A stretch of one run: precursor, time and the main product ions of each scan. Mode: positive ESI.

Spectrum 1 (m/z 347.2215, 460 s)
135.0046 52
171.9188 64
200.9517 54
235.1167 51
243.1406 61
267.2388 58
268.2969 59
276.8802 60
281.9053 58
287.0868 52
292.1046 51
310.2932 56
311.1875 69
329.2440 66
330.7837 52
344.2381 54
345.0692 100
345.2406 100

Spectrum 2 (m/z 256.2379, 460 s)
44.9740 65
100.0869 100
112.0449 75
136.0956 75
143.0505 75
158.0499 73
165.9069 91
167.0724 100
172.1798 71
179.1443 84
194.9140 69
201.0222 64
216.0934 100
220.2104 82
223.1312 73
239.1426 71
240.2639 73

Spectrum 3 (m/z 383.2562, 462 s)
91.0544 50
109.0643 84
120.9861 41
121.0989 47
149.1295 40
157.1015 100
159.1247 43
175.1477 41
183.1120 40
203.1433 52
255.2156 44
266.2572 51
284.2517 47
307.2600 44
312.2235 47
347.2493 72
363.2878 41
365.2853 57

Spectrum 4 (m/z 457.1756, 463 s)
109.0637 24
121.0999 25
151.1236 22
161.0959 35
169.1127 30
203.1036 27
217.1972 28
225.1686 25
252.8752 22
295.2207 34
301.2405 24
341.2050 35
343.2971 28
372.2570 100
409.9383 22
424.2737 26
454.2687 32
455.3932 28

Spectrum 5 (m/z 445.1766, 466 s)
122.1004 67
145.1019 82
150.0226 90
199.1674 75
206.1262 75
215.1424 76
223.0984 73
296.2370 76
311.1488 79
334.1648 73
363.1476 88
368.8534 70
378.3329 69
405.2828 85
442.2593 82
442.3932 76
443.2885 100
443.3000 90

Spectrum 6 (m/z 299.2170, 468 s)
93.0706 35
95.0834 38
125.1264 33
137.0189 40
153.1338 43
179.1414 33
200.0899 40
207.2021 43
229.1695 38
253.2171 100
254.2540 35
257.2492 65
267.1156 40
271.2299 85
272.2400 37
282.1897 43
297.1526 42
297.2178 33

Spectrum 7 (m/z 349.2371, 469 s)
141.0067 20
141.9960 22
183.2147 26
185.1345 21
193.1184 21
231.0860 22
237.1931 23
265.9765 19
270.8976 19
278.9237 23
289.2149 18
305.2324 19
307.2170 25
317.0734 20
333.2857 20
333.3257 20
347.1680 38
347.2499 100

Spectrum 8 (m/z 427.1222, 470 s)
113.0602 4
137.1492 4
171.0330 4
178.9895 4
226.9502 7
269.0569 5
288.9151 4
345.2387 100
345.2874 4
346.2436 21
347.2455 6
349.2702 16
350.2699 6
425.1653 4
425.2135 6
425.2455 5
425.2881 4
425.3739 4

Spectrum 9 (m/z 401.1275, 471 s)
119.0861 7
129.0699 6
146.1056 6
151.0382 6
161.1340 6
167.1110 7
175.1148 7
187.9769 6
196.1493 6
197.1342 8
200.1572 6
203.1815 6
216.1870 6
259.2079 9
263.0950 8
321.2374 100
322.2401 18
363.3110 7

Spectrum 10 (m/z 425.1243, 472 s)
113.0623 4
119.0832 5
135.0231 5
137.1305 6
145.0948 7
218.9162 5
275.1382 4
290.9326 4
301.1418 6
344.1901 5
345.2395 100
346.2429 21
347.2384 7
349.2733 6
349.3163 6
357.1518 6
381.2023 6
423.3206 6

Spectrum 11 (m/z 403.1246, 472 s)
127.1108 7
149.0259 7
149.0956 8
165.1262 7
173.1288 7
189.0094 8
231.2188 7
241.0602 7
259.2013 7
277.2185 11
292.0706 7
293.1700 7
305.2523 33
306.2525 7
321.2387 100
322.2426 18
323.2458 11
401.2675 7

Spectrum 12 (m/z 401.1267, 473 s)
127.1130 7
147.1149 7
155.0081 7
204.0833 8
227.1436 9
237.0396 6
273.0152 7
318.2255 9
321.2393 100
322.2411 25
348.2180 7
355.0530 8
361.1638 8
379.1733 7
383.2600 7
383.3652 7
399.2058 10
399.3338 7

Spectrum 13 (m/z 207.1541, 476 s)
107.0822 8
109.0981 8
119.0842 20
121.0963 14
122.1047 9
123.1139 9
133.0953 23
137.0965 9
146.8375 11
147.1152 18
163.1481 10
166.9927 8
179.1754 9
182.1039 10
187.1512 9
189.1609 100
190.1693 13
205.1818 13

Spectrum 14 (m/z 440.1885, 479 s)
95.0465 44
151.1069 54
155.1471 47
159.1201 46
217.1860 52
245.1337 50
258.9615 46
265.2135 47
267.2587 45
286.1475 43
353.1740 49
367.1900 52
379.2281 48
399.1687 61
402.2252 55
402.3130 51
421.3087 47
437.2357 100

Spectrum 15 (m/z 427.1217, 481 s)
95.0874 9
172.0159 8
175.1510 12
203.0222 9
214.0602 12
223.1260 8
288.9279 8
301.2209 9
308.0272 8
337.2354 10
345.2393 100
346.2390 25
383.3229 8
386.3172 11
392.2487 10
424.7878 9
425.1681 22
425.3048 9

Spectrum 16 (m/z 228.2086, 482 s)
98.1066 73
105.9327 67
109.1036 68
128.9481 49
143.9590 46
144.9202 77
145.9472 48
158.9571 57
163.9413 91
164.1055 54
177.1287 50
184.9588 52
185.1023 50
185.1320 66
186.0998 54
195.0673 48
210.2206 100
226.2215 49

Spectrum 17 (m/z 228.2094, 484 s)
109.0992 62
112.9503 62
127.9759 90
128.9479 67
144.1378 68
181.9537 62
183.0961 100
186.9541 72
208.9555 58

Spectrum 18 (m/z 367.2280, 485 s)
111.0796 27
116.0716 27
163.1077 29
165.1290 28
201.1608 26
226.1285 39
280.9011 26
281.1861 28
283.1833 32
287.1961 26
302.8803 27
303.2616 100
304.2681 38
314.7537 31
324.2526 27
329.1796 35
360.2461 28
365.1335 38

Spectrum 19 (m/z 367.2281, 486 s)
109.1015 4
158.0103 4
266.7810 4
278.1437 4
279.7088 5
281.1733 6
299.1907 6
301.1877 4
303.2661 100
304.2675 42
305.2732 9
309.2399 3
321.1255 4
344.2943 5
346.2292 5
351.1900 4
355.4289 4
365.2593 6

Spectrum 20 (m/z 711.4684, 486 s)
303.2650 15
304.2710 6
367.2641 100
368.2670 32
369.2675 5

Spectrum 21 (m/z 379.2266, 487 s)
135.1229 85
139.0222 75
141.9654 63
145.0113 74
178.1311 85
193.0551 74
216.9312 80
226.9552 97
227.1741 63
250.1498 63
251.0484 100
299.1903 88
329.0174 69
341.1929 65
357.2655 63
362.2772 65
371.2122 78
377.3285 92

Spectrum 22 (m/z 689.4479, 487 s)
128.9549 9
165.1266 9
226.9552 8
279.2498 9
281.2816 13
283.1166 8
327.1398 8
345.2389 100
345.2818 8
346.2415 29
347.2542 10
367.2640 62
368.2666 24
379.2711 12
383.3233 9
412.8331 9
619.4036 10
619.4432 9

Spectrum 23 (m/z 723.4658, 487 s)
315.2702 3
367.2601 12
368.2605 2
379.2640 100
380.2670 30
381.2698 6
383.2389 5

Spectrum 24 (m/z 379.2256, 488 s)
91.0527 62
124.1184 58
151.1142 70
173.1160 68
217.1919 77
223.1762 80
245.1213 55
255.2067 55
285.2731 57
315.2586 65
323.1179 67
335.8625 68
339.2475 68
342.1451 65
356.7502 100
363.0916 68
377.1923 61
377.2599 61

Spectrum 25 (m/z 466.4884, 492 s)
138.0598 6
233.1477 6
242.2847 7
262.9204 6
265.9644 6
270.9806 6
327.0788 6
341.1030 6
367.2043 7
376.1701 5
378.2258 8
391.2786 6
409.2110 6
425.2308 7
444.1415 6
463.1871 7
464.2787 100
466.4856 5

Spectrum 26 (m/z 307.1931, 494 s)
149.0229 9
157.1210 9
165.1315 10
169.8668 9
189.1601 8
210.1019 9
219.1022 8
226.9489 8
231.2040 8
239.1429 10
247.1251 8
247.9014 9
253.2112 9
263.2414 17
265.1630 8
302.1154 8
305.1567 100
305.2397 14

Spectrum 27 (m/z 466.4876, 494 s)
122.1094 17
125.0622 19
133.0813 15
136.9886 15
175.0822 15
211.0922 16
217.9196 16
221.9205 16
369.2133 15
380.9852 15
397.2922 18
439.9658 16
458.2475 17
463.2914 16
464.2255 18
464.2764 100
464.3805 15
464.7744 19

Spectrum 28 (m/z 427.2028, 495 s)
153.1239 2
163.1406 2
182.1014 2
226.9559 4
251.1889 3
287.2016 3
288.9175 4
294.1965 3
301.1365 6
347.2503 3
364.6625 2
367.2229 3
369.1749 3
389.3137 2
407.2604 3
425.2235 2
425.2859 100
425.3818 3

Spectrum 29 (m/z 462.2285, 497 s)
137.1355 100
152.1090 71
184.1102 78
210.1079 83
218.1608 76
227.1411 67
262.1154 76
273.1853 81
337.1585 67
345.2512 72
345.9355 76
379.2711 76
395.3361 71
407.2209 83
423.8408 71
442.3442 86
459.2240 71
460.3674 72

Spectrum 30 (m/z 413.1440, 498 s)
189.0892 7
209.1227 6
213.1208 6
213.1615 6
247.1598 6
273.0262 100
274.0294 15
274.1134 5
288.0625 6
291.0351 8
327.0715 6
352.2852 9
353.1892 8
357.1691 7
368.8965 5
411.1820 6
411.2762 11
411.3397 13

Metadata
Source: Cyanobacteria
MS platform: maXis
Preparation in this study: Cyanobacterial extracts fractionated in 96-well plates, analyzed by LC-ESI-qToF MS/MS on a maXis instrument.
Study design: A library of chromatographic fractions from cyanobacteria collections was profiled by LC-MS/MS for molecular networking and natural product discovery. Runs are plate-well fractions plus DMSO and solvent blanks; no treatment comparison is designed.
Run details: method: LC-ESI-qToF MS/MS, maXis
Title: Cyanobacteria
MassIVE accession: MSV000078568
